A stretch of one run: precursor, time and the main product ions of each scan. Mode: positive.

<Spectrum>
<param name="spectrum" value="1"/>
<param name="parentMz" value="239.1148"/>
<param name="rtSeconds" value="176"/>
<mzs>86.0991 174.0850 44.0479 57.0375 98.9835 100.0883 179.0730 189.9434 233.9463 171.7951</mzs>
<intensities>100 28 14 14 14 14 14 14 14 12</intensities>
</Spectrum>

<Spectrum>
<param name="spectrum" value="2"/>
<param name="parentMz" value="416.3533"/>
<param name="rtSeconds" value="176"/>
<mzs>416.3540 85.0318 71.0870 60.0829 101.0679 119.0903 129.0649 136.0609 237.2337 357.2745</mzs>
<intensities>100 44 17 11 11 11 11 11 11 11</intensities>
</Spectrum>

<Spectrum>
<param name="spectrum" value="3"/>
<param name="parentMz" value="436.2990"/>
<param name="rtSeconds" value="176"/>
<mzs>44.0497 85.0292 129.8804 162.0207 184.0113 196.1133 203.2523 251.9159 346.9059 358.7956</mzs>
<intensities>100 33 33 33 33 33 33 33 33 33</intensities>
</Spectrum>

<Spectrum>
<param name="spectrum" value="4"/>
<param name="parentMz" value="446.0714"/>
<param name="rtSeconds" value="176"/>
<mzs>179.0429 319.3427 371.7360 71.0420 84.0833 156.0290 169.0322 182.9699 187.0146 187.8477</mzs>
<intensities>100 100 100 50 50 50 50 50 50 50</intensities>
</Spectrum>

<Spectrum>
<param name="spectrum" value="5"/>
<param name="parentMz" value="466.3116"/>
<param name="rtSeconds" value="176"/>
<mzs>325.2895 104.1097 184.0856 44.0507 466.3153 448.3080 155.0212 62.0631 233.2289 251.2427</mzs>
<intensities>100 56 56 26 20 15 11 7 7 7</intensities>
</Spectrum>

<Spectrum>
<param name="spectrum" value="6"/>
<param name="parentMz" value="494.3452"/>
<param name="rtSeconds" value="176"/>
<mzs>184.0799 104.1097 494.3473 476.3380</mzs>
<intensities>100 78 45 12</intensities>
</Spectrum>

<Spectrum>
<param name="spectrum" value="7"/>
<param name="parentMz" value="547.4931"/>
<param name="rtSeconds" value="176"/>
<mzs>494.3473 184.0799 104.1112 547.4957 476.3380 353.3221</mzs>
<intensities>100 93 47 22 20 5</intensities>
</Spectrum>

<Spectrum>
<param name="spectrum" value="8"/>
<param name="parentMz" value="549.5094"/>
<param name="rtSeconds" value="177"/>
<mzs>549.5134 95.0894 109.1069 237.2337 547.5056 57.0736 81.0720 83.0875 97.1035 121.1048</mzs>
<intensities>100 11 11 11 11 8 8 8 8 8</intensities>
</Spectrum>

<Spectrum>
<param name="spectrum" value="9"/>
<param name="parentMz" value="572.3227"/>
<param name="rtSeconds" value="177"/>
<mzs>572.3220 549.5101 262.0604 362.0988 136.0642 311.2624 104.1054 237.2185 286.2717 44.0609</mzs>
<intensities>100 32 31 24 14 14 10 10 10 5</intensities>
</Spectrum>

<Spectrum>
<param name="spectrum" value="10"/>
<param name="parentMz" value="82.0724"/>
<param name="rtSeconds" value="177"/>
<mzs>52.0282 41.0119 54.0423 42.0334 48.0524 51.0496 53.0253 55.9116 62.0066 74.9974</mzs>
<intensities>100 50 50 43 43 43 43 43 43 43</intensities>
</Spectrum>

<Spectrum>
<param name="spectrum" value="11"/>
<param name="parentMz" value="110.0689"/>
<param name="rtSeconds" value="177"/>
<mzs>82.0722 54.0444 58.0717 52.0302</mzs>
<intensities>100 42 17 5</intensities>
</Spectrum>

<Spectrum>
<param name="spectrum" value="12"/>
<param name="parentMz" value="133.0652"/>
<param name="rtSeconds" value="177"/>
<mzs>74.9329 82.0709 54.0413 52.0282 61.0421 42.0361 45.0157 58.0717 66.0260 70.0280</mzs>
<intensities>100 76 45 30 30 15 15 15 15 15</intensities>
</Spectrum>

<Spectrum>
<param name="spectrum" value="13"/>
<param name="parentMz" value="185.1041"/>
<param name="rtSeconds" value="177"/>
<mzs>110.0690 82.0722 58.0706</mzs>
<intensities>100 30 5</intensities>
</Spectrum>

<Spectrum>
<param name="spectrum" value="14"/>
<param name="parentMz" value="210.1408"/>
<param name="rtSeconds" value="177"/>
<mzs>110.0690 82.0722 58.0727</mzs>
<intensities>100 28 5</intensities>
</Spectrum>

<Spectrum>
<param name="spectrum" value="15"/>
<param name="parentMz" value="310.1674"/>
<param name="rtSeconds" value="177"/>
<mzs>236.1352 57.0714 101.0622 136.0723 180.0729 198.0763 209.1184 254.1468 52.9108 75.8946</mzs>
<intensities>100 67 67 67 67 67 67 67 33 33</intensities>
</Spectrum>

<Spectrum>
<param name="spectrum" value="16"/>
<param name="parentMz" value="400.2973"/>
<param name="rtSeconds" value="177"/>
<mzs>133.0645 87.0589 173.0647 211.2169 268.2296 71.0893 81.0720 95.0825 110.9569 114.0499</mzs>
<intensities>100 58 35 35 23 12 12 12 12 12</intensities>
</Spectrum>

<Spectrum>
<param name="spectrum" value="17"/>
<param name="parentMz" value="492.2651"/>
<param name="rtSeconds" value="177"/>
<mzs>184.0836 185.0841 104.1140 431.2180 351.2987 449.2158 474.3277 58.9586 82.0403 86.1017</mzs>
<intensities>100 41 30 30 20 20 20 10 10 10</intensities>
</Spectrum>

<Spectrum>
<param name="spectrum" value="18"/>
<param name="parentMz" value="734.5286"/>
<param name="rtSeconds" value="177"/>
<mzs>549.5163 184.0779 185.0898 90.8616 93.8708 152.9911 163.9008 220.8943 277.9674 328.2082</mzs>
<intensities>100 71 18 9 9 9 9 9 9 9</intensities>
</Spectrum>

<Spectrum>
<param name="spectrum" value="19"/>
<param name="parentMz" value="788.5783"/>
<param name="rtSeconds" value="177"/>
<mzs>603.5536 549.5131 184.0779 734.5599 47.0744 62.0232 95.0838 114.0889 137.8915 165.1121</mzs>
<intensities>100 38 15 15 8 8 8 8 8 8</intensities>
</Spectrum>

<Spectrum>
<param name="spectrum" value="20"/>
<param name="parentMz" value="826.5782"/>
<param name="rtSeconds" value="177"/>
<mzs>549.5065 603.5468 97.9918 113.9149 142.1871 158.9850 165.8515 198.8306 313.2913 352.2423</mzs>
<intensities>100 37 9 9 9 9 9 9 9 9</intensities>
</Spectrum>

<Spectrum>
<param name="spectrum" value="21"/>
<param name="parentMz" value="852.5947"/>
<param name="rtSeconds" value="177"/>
<mzs>575.5236 549.5163 574.5193 852.5953 111.1301 134.0910 163.9764 166.8775 200.1506 200.8909</mzs>
<intensities>100 40 20 20 10 10 10 10 10 10</intensities>
</Spectrum>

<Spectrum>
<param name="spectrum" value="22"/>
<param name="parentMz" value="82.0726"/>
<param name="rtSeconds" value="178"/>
<mzs>54.0423 40.0199 41.0245 52.0282 41.9942 42.9292 45.0298 46.9829 48.0641 50.9392</mzs>
<intensities>100 25 25 25 21 21 21 21 21 21</intensities>
</Spectrum>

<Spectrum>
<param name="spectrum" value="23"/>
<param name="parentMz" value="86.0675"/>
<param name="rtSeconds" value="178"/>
<mzs>42.0370 43.0389 58.0738 69.0506 86.0678 41.0380 44.0152 44.9629 50.9331 52.0302</mzs>
<intensities>100 100 100 100 100 86 86 86 86 86</intensities>
</Spectrum>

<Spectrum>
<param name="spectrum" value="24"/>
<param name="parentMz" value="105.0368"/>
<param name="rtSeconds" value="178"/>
<mzs>77.0399 51.0255 45.0355 61.0882 64.0191 81.0340 40.9705 44.0310 50.0186 52.9670</mzs>
<intensities>100 29 10 10 10 10 8 8 8 8</intensities>
</Spectrum>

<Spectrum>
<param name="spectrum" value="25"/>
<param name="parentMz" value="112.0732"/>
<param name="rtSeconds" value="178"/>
<mzs>82.0734 54.0433 58.0717 84.0639 95.0277 42.0407 43.0204 53.0356 68.0106 69.0355</mzs>
<intensities>100 67 67 67 67 33 33 33 33 33</intensities>
</Spectrum>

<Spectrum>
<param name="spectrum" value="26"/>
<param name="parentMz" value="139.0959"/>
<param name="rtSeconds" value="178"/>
<mzs>93.0489 121.0382 123.0971 67.0324 72.0285 78.8876 81.0454 82.0505 97.0785 40.0314</mzs>
<intensities>100 100 100 50 50 50 50 50 50 43</intensities>
</Spectrum>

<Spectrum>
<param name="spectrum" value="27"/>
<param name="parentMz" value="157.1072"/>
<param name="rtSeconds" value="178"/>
<mzs>74.9329 98.9764 130.0646 42.0361 56.0568 59.0492 103.0569 106.8651 108.9615 120.9316</mzs>
<intensities>100 23 12 6 6 6 6 6 6 6</intensities>
</Spectrum>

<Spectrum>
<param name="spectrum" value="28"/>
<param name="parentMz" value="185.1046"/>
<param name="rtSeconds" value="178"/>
<mzs>110.0690 82.0722</mzs>
<intensities>100 39</intensities>
</Spectrum>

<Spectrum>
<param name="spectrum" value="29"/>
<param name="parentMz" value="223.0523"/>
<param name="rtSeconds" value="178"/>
<mzs>110.0690 82.0734 58.0717</mzs>
<intensities>100 17 10</intensities>
</Spectrum>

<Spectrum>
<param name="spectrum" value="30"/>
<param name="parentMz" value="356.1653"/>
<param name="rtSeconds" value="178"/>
<mzs>153.0763 161.1007 131.0699 154.0760 227.1075 283.1532 116.0548 132.0710 152.0642 159.0842</mzs>
<intensities>100 100 67 67 67 67 33 33 33 33</intensities>
</Spectrum>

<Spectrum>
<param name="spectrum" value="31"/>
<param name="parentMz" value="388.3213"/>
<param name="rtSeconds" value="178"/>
<mzs>129.0616 85.0305 111.0457 101.0650 45.0345 57.0693 60.0829 71.0905 72.0810 83.0516</mzs>
<intensities>100 81 65 49 16 16 16 16 16 16</intensities>
</Spectrum>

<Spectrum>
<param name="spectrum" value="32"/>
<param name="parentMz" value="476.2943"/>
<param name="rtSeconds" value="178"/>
<mzs>433.2545 415.2304 313.2838 476.2917 353.2691 66.0877 111.0546 119.1086 120.9687 121.1032</mzs>
<intensities>100 25 20 20 10 5 5 5 5 5</intensities>
</Spectrum>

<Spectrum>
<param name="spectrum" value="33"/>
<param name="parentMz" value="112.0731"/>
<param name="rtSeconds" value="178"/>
<mzs>82.0721 67.0174 79.9496 83.0631 94.0424 95.0221 106.0067 41.9678 43.9388 46.9395</mzs>
<intensities>100 33 33 33 33 33 33 29 29 29</intensities>
</Spectrum>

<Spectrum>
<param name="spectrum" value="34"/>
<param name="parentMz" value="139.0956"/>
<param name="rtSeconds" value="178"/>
<mzs>93.0461 121.0459 66.0340 82.0721 40.9102 69.0062 80.9025 95.0632 110.0748 112.0401</mzs>
<intensities>100 64 20 20 10 10 10 10 10 10</intensities>
</Spectrum>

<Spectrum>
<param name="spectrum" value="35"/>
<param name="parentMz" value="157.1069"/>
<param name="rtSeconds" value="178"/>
<mzs>74.9304 54.9907 121.0366 68.0928 82.0492 94.0642 111.0753 128.8637 130.0742 157.1104</mzs>
<intensities>100 14 14 7 7 7 7 7 7 7</intensities>
</Spectrum>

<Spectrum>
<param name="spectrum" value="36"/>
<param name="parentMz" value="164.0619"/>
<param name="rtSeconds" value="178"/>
<mzs>119.0381 121.0521 147.0339 92.0254 164.0627 94.0411 96.0593 42.0361 52.0231 67.0324</mzs>
<intensities>100 36 30 26 19 14 14 10 5 5</intensities>
</Spectrum>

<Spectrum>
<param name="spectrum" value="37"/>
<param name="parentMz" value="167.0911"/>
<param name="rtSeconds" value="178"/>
<mzs>110.0704 82.0721 94.0670 122.0655 150.0588 67.0554 42.0352 93.0624 149.0740 80.0552</mzs>
<intensities>100 44 37 25 25 19 16 12 12 8</intensities>
</Spectrum>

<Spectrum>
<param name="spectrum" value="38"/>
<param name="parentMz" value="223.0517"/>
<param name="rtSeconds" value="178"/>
<mzs>149.0293 67.9804 110.0674 120.0830 71.9533 78.9887 80.9859 92.8876 96.0841 97.0646</mzs>
<intensities>100 67 67 67 33 33 33 33 33 33</intensities>
</Spectrum>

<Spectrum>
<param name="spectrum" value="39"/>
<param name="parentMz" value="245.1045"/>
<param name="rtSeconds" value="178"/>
<mzs>113.0375 85.0136 102.0393 70.0657 86.0977 116.0744 142.0397 58.9985 80.0489 110.0674</mzs>
<intensities>100 39 39 31 23 23 23 16 16 16</intensities>
</Spectrum>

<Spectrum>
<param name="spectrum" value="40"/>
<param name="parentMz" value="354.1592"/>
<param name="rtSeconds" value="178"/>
<mzs>150.0588 225.0957 152.0728 130.0678 281.1371 163.0903 275.1254 207.0829 267.1236 293.1341</mzs>
<intensities>100 91 86 63 53 47 45 31 26 23</intensities>
</Spectrum>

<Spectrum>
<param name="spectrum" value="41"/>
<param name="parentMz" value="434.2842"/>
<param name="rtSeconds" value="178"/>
<mzs>225.0914 130.0678 150.0622 134.0633 152.0815 163.0939 263.1259 267.1305 275.1301 44.0525</mzs>
<intensities>100 75 75 50 50 50 50 50 50 25</intensities>
</Spectrum>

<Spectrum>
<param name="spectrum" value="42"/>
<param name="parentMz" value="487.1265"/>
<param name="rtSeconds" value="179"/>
<mzs>151.0538 384.1060 155.0316 185.0439 339.0740 189.0185 213.0242 311.0762 228.0551 258.0668</mzs>
<intensities>100 71 60 60 60 48 48 48 36 36</intensities>
</Spectrum>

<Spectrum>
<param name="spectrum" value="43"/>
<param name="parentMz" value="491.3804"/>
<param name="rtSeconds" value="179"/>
<mzs>184.0778 125.0051 151.0520 432.2195</mzs>
<intensities>100 4 4 4</intensities>
</Spectrum>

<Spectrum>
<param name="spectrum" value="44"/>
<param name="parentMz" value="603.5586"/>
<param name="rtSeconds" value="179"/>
<mzs>603.5500 184.0816 204.1588 121.1078 192.9807 265.2594 279.2622 282.8387 292.8021 300.7259</mzs>
<intensities>100 37 19 9 9 9 9 9 9 9</intensities>
</Spectrum>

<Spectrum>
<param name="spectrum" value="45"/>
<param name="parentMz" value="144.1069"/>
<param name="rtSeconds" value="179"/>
<mzs>72.0821 55.0584 70.0715 74.8939 78.0076 115.0576 117.0713 41.0425 45.9873 46.9597</mzs>
<intensities>100 67 33 33 33 33 33 29 29 29</intensities>
</Spectrum>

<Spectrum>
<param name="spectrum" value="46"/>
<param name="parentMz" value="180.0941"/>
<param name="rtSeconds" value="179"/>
<mzs>77.0399 105.0395 45.0336 53.0427 68.0256 82.0645 112.0654 133.0531 134.0991 135.0316</mzs>
<intensities>100 77 37 24 24 24 24 24 24 24</intensities>
</Spectrum>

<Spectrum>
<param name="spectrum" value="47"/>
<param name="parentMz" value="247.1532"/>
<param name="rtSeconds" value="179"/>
<mzs>146.0659 118.0694 188.0787 136.0674 144.0871 60.0840 98.0655 117.0713 205.9922 40.9049</mzs>
<intensities>100 60 45 23 18 9 9 9 9 5</intensities>
</Spectrum>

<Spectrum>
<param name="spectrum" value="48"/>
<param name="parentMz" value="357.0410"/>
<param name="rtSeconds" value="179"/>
<mzs>315.0298 146.0659 187.9727 205.9862 273.0222 56.0620 81.0530 107.0555 118.0465 119.0595</mzs>
<intensities>100 40 40 40 40 20 20 20 20 20</intensities>
</Spectrum>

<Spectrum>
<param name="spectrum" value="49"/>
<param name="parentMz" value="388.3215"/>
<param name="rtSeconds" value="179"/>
<mzs>129.0584 85.0305 388.3206 71.0834 111.0442 60.0829 101.0650 136.0657 144.1056 147.0731</mzs>
<intensities>100 90 49 37 37 25 25 25 25 25</intensities>
</Spectrum>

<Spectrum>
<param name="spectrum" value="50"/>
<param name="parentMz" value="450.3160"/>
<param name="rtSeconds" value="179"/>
<mzs>450.3094 86.0990 98.9862 136.0657 163.0203 85.0292 129.0600 184.0740 189.1499 229.0346</mzs>
<intensities>100 18 18 18 18 9 9 9 9 9</intensities>
</Spectrum>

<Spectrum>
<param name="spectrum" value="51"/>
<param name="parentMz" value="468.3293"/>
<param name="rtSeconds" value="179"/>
<mzs>184.0797 104.1111 468.3291 450.3214 86.0977</mzs>
<intensities>100 67 26 7 4</intensities>
</Spectrum>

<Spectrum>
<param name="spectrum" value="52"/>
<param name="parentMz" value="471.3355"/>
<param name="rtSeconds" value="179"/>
<mzs>184.0778 468.3291 104.1096 450.3124 86.0964 285.2475</mzs>
<intensities>100 73 55 21 5 5</intensities>
</Spectrum>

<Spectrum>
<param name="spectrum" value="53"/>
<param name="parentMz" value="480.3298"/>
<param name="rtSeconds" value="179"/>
<mzs>339.3044 44.0506 62.0608 308.3087 155.0123</mzs>
<intensities>100 53 8 7 4</intensities>
</Spectrum>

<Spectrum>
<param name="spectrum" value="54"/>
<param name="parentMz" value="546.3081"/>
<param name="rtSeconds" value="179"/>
<mzs>546.3153 262.0624 104.1096 86.0964 136.0624 182.0850 285.2522 125.0680 168.8932 184.9827</mzs>
<intensities>100 95 32 8 8 8 8 4 4 4</intensities>
</Spectrum>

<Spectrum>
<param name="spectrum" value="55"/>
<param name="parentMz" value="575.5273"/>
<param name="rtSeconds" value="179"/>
<mzs>575.5300 546.3186 237.2291 265.2640 83.0849 97.1048 262.0669 55.0543 69.0693 81.0732</mzs>
<intensities>100 10 9 9 7 6 6 4 4 4</intensities>
</Spectrum>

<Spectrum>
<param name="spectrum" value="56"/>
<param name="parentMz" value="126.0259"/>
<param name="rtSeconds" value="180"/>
<mzs>81.0467 82.0569 49.9738 113.0047 43.0665 45.0081 48.0680 48.9882 50.9843 52.0191</mzs>
<intensities>100 50 25 25 21 21 21 21 21 21</intensities>
</Spectrum>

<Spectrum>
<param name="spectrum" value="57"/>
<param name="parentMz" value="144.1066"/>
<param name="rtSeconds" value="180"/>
<mzs>70.0692 72.0810 55.0574 45.0355 81.0467 91.0573 41.0398 42.0462 43.0195 44.0544</mzs>
<intensities>100 100 80 60 40 40 20 20 20 20</intensities>
</Spectrum>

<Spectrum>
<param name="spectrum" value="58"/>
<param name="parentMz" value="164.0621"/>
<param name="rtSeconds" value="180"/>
<mzs>119.0381 121.0537 92.0268 96.0580 147.0357 164.0610 94.0452 68.0245 69.0495 58.0727</mzs>
<intensities>100 36 21 21 21 21 13 9 9 4</intensities>
</Spectrum>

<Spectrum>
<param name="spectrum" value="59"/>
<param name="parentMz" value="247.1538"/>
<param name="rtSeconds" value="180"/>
<mzs>146.0642 188.0788 144.0854 118.0680 60.0829 136.0658 170.0661 142.0716 126.0381</mzs>
<intensities>100 39 30 27 21 17 9 6 5</intensities>
</Spectrum>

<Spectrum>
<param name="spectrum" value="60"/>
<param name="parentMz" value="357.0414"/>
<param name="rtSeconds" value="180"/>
<mzs>146.0693 170.0624 91.0573 118.0665 188.0827 190.9149 60.0818 79.0450 117.0714 133.8763</mzs>
<intensities>100 75 50 50 50 50 25 25 25 25</intensities>
</Spectrum>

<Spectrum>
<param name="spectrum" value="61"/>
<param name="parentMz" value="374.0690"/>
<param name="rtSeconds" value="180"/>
<mzs>86.0952 136.0641 72.0822 46.0655 85.0240 97.9320 110.1103 137.0545 165.0832 200.8869</mzs>
<intensities>100 100 67 33 33 33 33 33 33 33</intensities>
</Spectrum>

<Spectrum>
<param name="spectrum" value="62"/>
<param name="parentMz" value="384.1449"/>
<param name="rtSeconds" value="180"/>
<mzs>173.0702 191.0722 115.0532 117.0760 281.1373 381.4446 59.0816 86.0874 88.0610 136.0691</mzs>
<intensities>100 74 32 21 21 21 11 11 11 11</intensities>
</Spectrum>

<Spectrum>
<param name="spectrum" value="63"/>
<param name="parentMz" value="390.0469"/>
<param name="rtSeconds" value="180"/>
<mzs>136.0641 205.9923 331.0098 46.9896 80.9480 89.0224 89.9970 113.9209 118.1184 119.0351</mzs>
<intensities>100 30 30 15 15 15 15 15 15 15</intensities>
</Spectrum>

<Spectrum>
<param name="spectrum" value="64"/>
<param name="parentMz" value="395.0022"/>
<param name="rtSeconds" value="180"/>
<mzs>147.0868 310.2391 390.2452 395.0015 56.0515 59.0590 72.0798 113.0645 119.0335 121.0955</mzs>
<intensities>100 100 100 100 50 50 50 50 50 50</intensities>
</Spectrum>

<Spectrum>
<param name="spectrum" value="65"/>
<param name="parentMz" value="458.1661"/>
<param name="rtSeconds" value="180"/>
<mzs>136.0641 44.0665 54.0650 74.9305 112.0566 116.0699 118.9431 125.9024 134.1773 137.0627</mzs>
<intensities>100 33 33 33 33 33 33 33 33 33</intensities>
</Spectrum>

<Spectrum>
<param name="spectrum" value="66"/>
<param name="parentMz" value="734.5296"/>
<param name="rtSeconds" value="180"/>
<mzs>549.5131 184.0855 46.0417 48.9715 119.0811 134.0667 157.8459 185.0803 206.1295 244.2131</mzs>
<intensities>100 18 9 9 9 9 9 9 9 9</intensities>
</Spectrum>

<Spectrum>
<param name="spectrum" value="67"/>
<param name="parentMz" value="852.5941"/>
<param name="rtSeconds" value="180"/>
<mzs>575.5338 549.4966 653.5696 667.5696 44.0516 73.9181 75.9411 81.9271 152.8347 155.0579</mzs>
<intensities>100 68 27 27 14 14 14 14 14 14</intensities>
</Spectrum>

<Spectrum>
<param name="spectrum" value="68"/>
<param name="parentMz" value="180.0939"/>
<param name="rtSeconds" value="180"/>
<mzs>56.9674 105.0338 180.0974 55.0533 57.0725 59.0190 96.0538 108.0466 110.0424 117.9382</mzs>
<intensities>100 100 100 50 50 50 50 50 50 50</intensities>
</Spectrum>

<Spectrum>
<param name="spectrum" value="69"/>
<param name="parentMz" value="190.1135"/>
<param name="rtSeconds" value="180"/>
<mzs>72.0822 55.0543 45.0345</mzs>
<intensities>100 11 10</intensities>
</Spectrum>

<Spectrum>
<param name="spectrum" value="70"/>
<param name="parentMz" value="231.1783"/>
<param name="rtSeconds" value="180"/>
<mzs>86.0991 72.0810 43.0573 83.0619 55.0533 123.0784 140.0270 144.1108 171.0682 228.0022</mzs>
<intensities>100 36 11 11 6 6 6 6 6 6</intensities>
</Spectrum>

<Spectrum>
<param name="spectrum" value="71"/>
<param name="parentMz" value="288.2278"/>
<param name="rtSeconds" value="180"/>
<mzs>85.0305 57.0704 144.1057 60.0840 109.1053 127.1164</mzs>
<intensities>100 10 10 6 6 6</intensities>
</Spectrum>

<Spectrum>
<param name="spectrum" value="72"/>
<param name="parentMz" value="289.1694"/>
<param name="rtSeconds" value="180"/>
<mzs>85.0370 226.1322 86.0365 151.1160 168.1562 192.1441 244.1472 289.1655 48.9902 59.0644</mzs>
<intensities>100 75 50 50 50 50 50 50 25 25</intensities>
</Spectrum>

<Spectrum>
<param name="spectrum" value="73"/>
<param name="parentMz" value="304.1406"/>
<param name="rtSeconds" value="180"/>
<mzs>286.1289 154.0760 155.0894 72.0834 104.9934 147.0578 150.0640 153.0746 176.0149 205.1078</mzs>
<intensities>100 60 60 40 40 40 40 40 40 40</intensities>
</Spectrum>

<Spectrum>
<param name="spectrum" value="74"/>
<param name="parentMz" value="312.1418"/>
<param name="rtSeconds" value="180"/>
<mzs>180.0955 136.0641 73.0303 137.0528 234.0558</mzs>
<intensities>100 23 5 5 5</intensities>
</Spectrum>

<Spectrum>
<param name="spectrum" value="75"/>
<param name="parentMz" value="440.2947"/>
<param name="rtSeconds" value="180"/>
<mzs>299.2656 44.0497 184.0798 62.0631 86.1004 104.1125 180.0974 89.0264 96.9208 110.8518</mzs>
<intensities>100 73 55 37 37 37 37 18 18 18</intensities>
</Spectrum>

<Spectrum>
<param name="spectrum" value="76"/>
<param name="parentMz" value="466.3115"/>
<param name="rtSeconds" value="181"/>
<mzs>325.2843 184.0760 44.0506 104.1097 466.3151 86.1004 223.1433 294.2903 403.1628 448.3167</mzs>
<intensities>100 44 43 36 30 12 12 12 12 12</intensities>
</Spectrum>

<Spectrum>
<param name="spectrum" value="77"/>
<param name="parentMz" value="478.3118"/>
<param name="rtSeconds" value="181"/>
<mzs>337.2883 44.0497 62.0620 435.2578 104.1097 325.2970 46.0665 130.1640 136.0674 155.0177</mzs>
<intensities>100 34 27 27 16 16 11 11 11 11</intensities>
</Spectrum>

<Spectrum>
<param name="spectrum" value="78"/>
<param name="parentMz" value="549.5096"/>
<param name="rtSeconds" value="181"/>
<mzs>549.5065 237.2271 337.2832 81.0732 239.2423 71.0858 83.0888 109.1053 111.1198 121.1063</mzs>
<intensities>100 13 13 10 10 8 8 8 8 8</intensities>
</Spectrum>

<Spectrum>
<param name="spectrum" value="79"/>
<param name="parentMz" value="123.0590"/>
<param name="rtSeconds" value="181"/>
<mzs>80.0516 42.0353 78.0350 53.0418 41.0281 79.0500 82.0557</mzs>
<intensities>100 55 50 10 6 6 6</intensities>
</Spectrum>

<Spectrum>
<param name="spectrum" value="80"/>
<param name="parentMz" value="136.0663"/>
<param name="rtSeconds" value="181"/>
<mzs>119.0382 136.0642 92.0255 94.0425 67.0302 109.0526 65.0170</mzs>
<intensities>100 31 25 12 9 6 6</intensities>
</Spectrum>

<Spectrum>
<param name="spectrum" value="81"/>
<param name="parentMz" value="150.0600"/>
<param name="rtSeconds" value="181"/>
<mzs>94.0671 98.9765 65.0386 66.0420 67.0532 70.0657 106.0691 44.0507 54.9897 71.9546</mzs>
<intensities>100 80 60 60 60 60 60 40 40 40</intensities>
</Spectrum>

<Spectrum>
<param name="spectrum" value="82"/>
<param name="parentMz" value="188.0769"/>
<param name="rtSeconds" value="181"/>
<mzs>118.0696 142.0683 146.0694 58.9975 91.0587 100.0757 143.0802 144.0856 155.0650 44.0516</mzs>
<intensities>100 60 60 40 40 40 40 40 40 20</intensities>
</Spectrum>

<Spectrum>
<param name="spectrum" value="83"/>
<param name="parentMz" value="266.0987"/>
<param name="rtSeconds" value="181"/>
<mzs>136.0642 266.0959</mzs>
<intensities>100 8</intensities>
</Spectrum>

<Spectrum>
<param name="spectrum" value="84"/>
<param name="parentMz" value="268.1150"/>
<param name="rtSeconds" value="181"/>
<mzs>136.0659</mzs>
<intensities>100</intensities>
</Spectrum>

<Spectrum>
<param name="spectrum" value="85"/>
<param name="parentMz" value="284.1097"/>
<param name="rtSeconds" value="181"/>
<mzs>136.0659</mzs>
<intensities>100</intensities>
</Spectrum>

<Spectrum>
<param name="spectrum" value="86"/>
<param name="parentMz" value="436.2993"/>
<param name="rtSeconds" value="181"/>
<mzs>136.0675 44.0507 57.0757 192.0586 41.9961 107.9912 110.1015 138.0105 148.0703 155.0073</mzs>
<intensities>100 18 18 18 9 9 9 9 9 9</intensities>
</Spectrum>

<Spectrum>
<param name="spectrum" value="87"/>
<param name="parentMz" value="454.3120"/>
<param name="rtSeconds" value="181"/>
<mzs>313.2865 44.0507 282.2886 62.0609</mzs>
<intensities>100 38 7 7</intensities>
</Spectrum>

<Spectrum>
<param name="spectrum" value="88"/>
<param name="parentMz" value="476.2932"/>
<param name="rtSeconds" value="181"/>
<mzs>433.2520 313.2816 415.2422 476.2982 282.2910 195.0068 120.9734 239.2533</mzs>
<intensities>100 95 17 14 11 6 5 5</intensities>
</Spectrum>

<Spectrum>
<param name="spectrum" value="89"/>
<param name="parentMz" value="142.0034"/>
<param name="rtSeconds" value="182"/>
<mzs>62.0089 44.0516 71.0953 72.0834 81.1024 83.0005 100.9846 41.0407 41.9160 43.0186</mzs>
<intensities>100 50 25 25 25 25 25 21 21 21</intensities>
</Spectrum>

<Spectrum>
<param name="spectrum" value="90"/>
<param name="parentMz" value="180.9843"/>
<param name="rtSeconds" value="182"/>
<mzs>98.9779 54.9876 71.9534</mzs>
<intensities>100 9 4</intensities>
</Spectrum>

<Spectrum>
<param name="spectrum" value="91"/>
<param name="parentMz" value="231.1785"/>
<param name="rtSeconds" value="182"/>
<mzs>98.9779 86.0965 72.0822 44.0507 54.9855 71.9558</mzs>
<intensities>100 69 15 6 6 6</intensities>
</Spectrum>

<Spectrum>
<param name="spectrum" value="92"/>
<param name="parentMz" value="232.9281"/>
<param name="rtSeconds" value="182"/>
<mzs>86.0978 84.0472 98.9849 72.0834 82.9774 97.9974 100.1193 116.0261 119.0459 120.0601</mzs>
<intensities>100 67 67 33 33 33 33 33 33 33</intensities>
</Spectrum>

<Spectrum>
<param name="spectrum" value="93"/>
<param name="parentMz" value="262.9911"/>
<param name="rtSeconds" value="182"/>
<mzs>98.9779 232.0842 104.9949 65.9267 86.0626 101.0114 115.0276 122.0734 127.0785 134.0781</mzs>
<intensities>100 77 58 19 19 19 19 19 19 19</intensities>
</Spectrum>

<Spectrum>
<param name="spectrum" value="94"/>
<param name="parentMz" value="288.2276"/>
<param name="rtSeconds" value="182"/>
<mzs>85.0293 60.0819 127.1133 288.2297</mzs>
<intensities>100 11 5 5</intensities>
</Spectrum>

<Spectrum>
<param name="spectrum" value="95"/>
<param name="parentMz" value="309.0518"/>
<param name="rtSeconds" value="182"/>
<mzs>59.0612 85.0319 136.0692 80.9380 88.9880 91.8598 98.9541 100.0785 112.9107 144.0518</mzs>
<intensities>100 16 16 8 8 8 8 8 8 8</intensities>
</Spectrum>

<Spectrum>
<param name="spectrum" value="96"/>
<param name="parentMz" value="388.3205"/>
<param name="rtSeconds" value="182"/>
<mzs>85.0280 388.3156 129.0585 145.0555 311.2352 101.0609 256.9800 57.0704 60.0840 111.0503</mzs>
<intensities>100 97 64 32 25 19 19 13 13 13</intensities>
</Spectrum>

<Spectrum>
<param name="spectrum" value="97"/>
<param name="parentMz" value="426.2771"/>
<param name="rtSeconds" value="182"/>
<mzs>285.2573 44.0507 254.2568 62.0631 155.0125 109.1054 216.0690 388.3073</mzs>
<intensities>100 50 13 8 8 5 5 5</intensities>
</Spectrum>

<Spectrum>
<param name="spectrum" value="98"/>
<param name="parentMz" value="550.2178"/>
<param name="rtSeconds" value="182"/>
<mzs>285.2478 489.1647 429.1867 81.0708 221.0950 447.1870 490.2252 492.2623 514.2449 42.9081</mzs>
<intensities>100 100 80 40 40 40 40 40 40 20</intensities>
</Spectrum>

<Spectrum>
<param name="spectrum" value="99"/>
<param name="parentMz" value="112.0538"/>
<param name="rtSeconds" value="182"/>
<mzs>95.0277 112.0536 69.0437 52.0181 67.0313 68.0164 82.0569 83.0606 94.0439 42.0380</mzs>
<intensities>100 68 41 27 27 27 27 27 27 14</intensities>
</Spectrum>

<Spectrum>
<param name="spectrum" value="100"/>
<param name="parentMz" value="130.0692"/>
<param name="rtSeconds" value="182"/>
<mzs>103.0570 77.0412 130.0663 70.0646 128.0562 51.0265 105.0453 41.0389 53.0407 95.0305</mzs>
<intensities>100 93 85 19 19 14 14 9 9 9</intensities>
</Spectrum>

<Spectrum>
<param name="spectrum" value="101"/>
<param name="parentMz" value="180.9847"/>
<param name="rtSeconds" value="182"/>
<mzs>98.9779 54.9866 71.9534</mzs>
<intensities>100 8 5</intensities>
</Spectrum>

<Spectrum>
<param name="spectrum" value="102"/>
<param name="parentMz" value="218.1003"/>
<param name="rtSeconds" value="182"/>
<mzs>145.0809 98.9765 118.0711 147.0613</mzs>
<intensities>100 26 9 8</intensities>
</Spectrum>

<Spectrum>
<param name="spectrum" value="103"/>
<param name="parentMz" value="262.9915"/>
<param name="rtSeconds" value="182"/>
<mzs>98.9779 232.0863 105.0007 245.0991 115.0261 158.0667 200.1149 222.0783 233.0916 41.0254</mzs>
<intensities>100 100 75 75 50 50 50 50 50 25</intensities>
</Spectrum>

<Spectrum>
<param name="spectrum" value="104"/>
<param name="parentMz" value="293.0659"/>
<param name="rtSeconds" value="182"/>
<mzs>98.9765 183.0004 112.9973 136.0642 149.0261 159.0028 56.9590 59.0504 84.9580 94.9798</mzs>
<intensities>100 45 30 30 30 30 15 15 15 15</intensities>
</Spectrum>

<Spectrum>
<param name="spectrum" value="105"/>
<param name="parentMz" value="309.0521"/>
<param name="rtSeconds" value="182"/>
<mzs>59.0622 136.0609 227.0209 58.8885 72.8863 86.1096 98.9793 122.0749 170.0716 263.0829</mzs>
<intensities>100 24 24 12 12 12 12 12 12 12</intensities>
</Spectrum>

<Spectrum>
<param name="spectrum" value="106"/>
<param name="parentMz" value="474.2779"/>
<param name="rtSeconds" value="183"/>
<mzs>431.2359 413.2314 474.2791 256.9800 311.2798 351.1357</mzs>
<intensities>100 21 15 7 7 7</intensities>
</Spectrum>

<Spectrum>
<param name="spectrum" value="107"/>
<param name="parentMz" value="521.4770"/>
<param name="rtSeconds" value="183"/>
<mzs>431.2300 95.0894 209.1917 46.0598 57.0747 59.0396 71.0728 83.0862 109.1010 123.1190</mzs>
<intensities>100 40 40 20 20 20 20 20 20 20</intensities>
</Spectrum>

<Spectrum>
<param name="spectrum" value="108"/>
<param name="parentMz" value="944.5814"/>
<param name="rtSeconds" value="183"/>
<mzs>944.5778 385.2972 109.0511 339.2996 462.3150 521.4534 560.3224 61.0004 89.0675 145.9098</mzs>
<intensities>100 52 35 35 35 35 35 17 17 17</intensities>
</Spectrum>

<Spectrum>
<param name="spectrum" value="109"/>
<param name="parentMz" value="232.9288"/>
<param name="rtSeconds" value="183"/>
<mzs>98.9779 84.0459 114.0380 86.0978 87.1049 92.0363 116.0200 130.0391 132.9090 140.0137</mzs>
<intensities>100 67 67 33 33 33 33 33 33 33</intensities>
</Spectrum>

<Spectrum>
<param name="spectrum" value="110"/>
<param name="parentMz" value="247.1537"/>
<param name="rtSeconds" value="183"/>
<mzs>146.0660 188.0770 60.0819 118.0680 136.0659 144.0872 170.0716 45.0572 115.0563 148.0686</mzs>
<intensities>100 43 32 26 23 20 19 9 9 9</intensities>
</Spectrum>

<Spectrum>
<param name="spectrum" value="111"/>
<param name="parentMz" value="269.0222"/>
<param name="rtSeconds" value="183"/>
<mzs>136.0659 137.0677</mzs>
<intensities>100 92</intensities>
</Spectrum>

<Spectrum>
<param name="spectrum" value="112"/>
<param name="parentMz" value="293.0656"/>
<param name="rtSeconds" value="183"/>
<mzs>137.0693 136.0626 98.9793 183.0023 159.0028 110.9792 201.0126 223.9903 54.9866 101.0608</mzs>
<intensities>100 49 41 33 25 16 16 16 8 8</intensities>
</Spectrum>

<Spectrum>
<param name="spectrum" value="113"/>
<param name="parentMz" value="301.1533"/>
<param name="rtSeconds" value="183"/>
<mzs>98.9765 59.0525 181.1060 186.1028 198.9794 200.9468 210.2113 218.9479 233.2847 240.2390</mzs>
<intensities>100 50 50 50 50 50 50 50 50 50</intensities>
</Spectrum>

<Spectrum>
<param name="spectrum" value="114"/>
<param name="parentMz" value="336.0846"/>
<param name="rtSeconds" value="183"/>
<mzs>213.9999 110.9496 121.0971 140.0986 147.0511 159.1801 190.9946 192.9164 209.7592 218.9874</mzs>
<intensities>100 50 50 50 50 50 50 50 50 50</intensities>
</Spectrum>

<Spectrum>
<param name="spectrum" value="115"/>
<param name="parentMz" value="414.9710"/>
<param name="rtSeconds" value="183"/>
<mzs>256.9732 119.0903 314.3770 59.0622 72.0774 76.8846 86.1004 98.9737 123.0707 136.0708</mzs>
<intensities>100 70 35 17 17 17 17 17 17 17</intensities>
</Spectrum>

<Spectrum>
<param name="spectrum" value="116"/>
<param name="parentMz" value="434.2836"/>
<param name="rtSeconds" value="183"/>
<mzs>119.0873 136.0626 179.9504 249.0023 256.9823 261.7397 297.2658 342.0543 376.0377 390.3565</mzs>
<intensities>100 100 100 100 100 100 100 100 100 100</intensities>
</Spectrum>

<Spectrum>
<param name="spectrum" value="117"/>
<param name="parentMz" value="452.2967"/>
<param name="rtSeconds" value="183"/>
<mzs>311.2748 44.0516 62.0620 280.2733 83.0875</mzs>
<intensities>100 50 13 11 6</intensities>
</Spectrum>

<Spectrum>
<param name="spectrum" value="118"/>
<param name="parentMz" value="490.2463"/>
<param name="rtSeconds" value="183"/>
<mzs>311.2773 429.1808 56.8901 280.2662 447.2107 104.1054 133.0889 167.0955 189.1656 215.0661</mzs>
<intensities>100 47 19 19 19 9 9 9 9 9</intensities>
</Spectrum>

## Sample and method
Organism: Homo sapiens
MS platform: ABI Sciex 6600 TripleTOF
Preparation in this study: Cells extracted with acetonitrile:methanol:water 2:2:1 with labeled internal standards, homogenized, sonicated, dried, reconstituted in 50% acetonitrile; HILIC (BEH Amide) UPLC with TripleTOF 6600 IDA, positive mode.
Strain: MCF-7
Material: breast cancer cells
Genotype: YEATS6 knockdown
Run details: sample source: MCF-7 cell
Study: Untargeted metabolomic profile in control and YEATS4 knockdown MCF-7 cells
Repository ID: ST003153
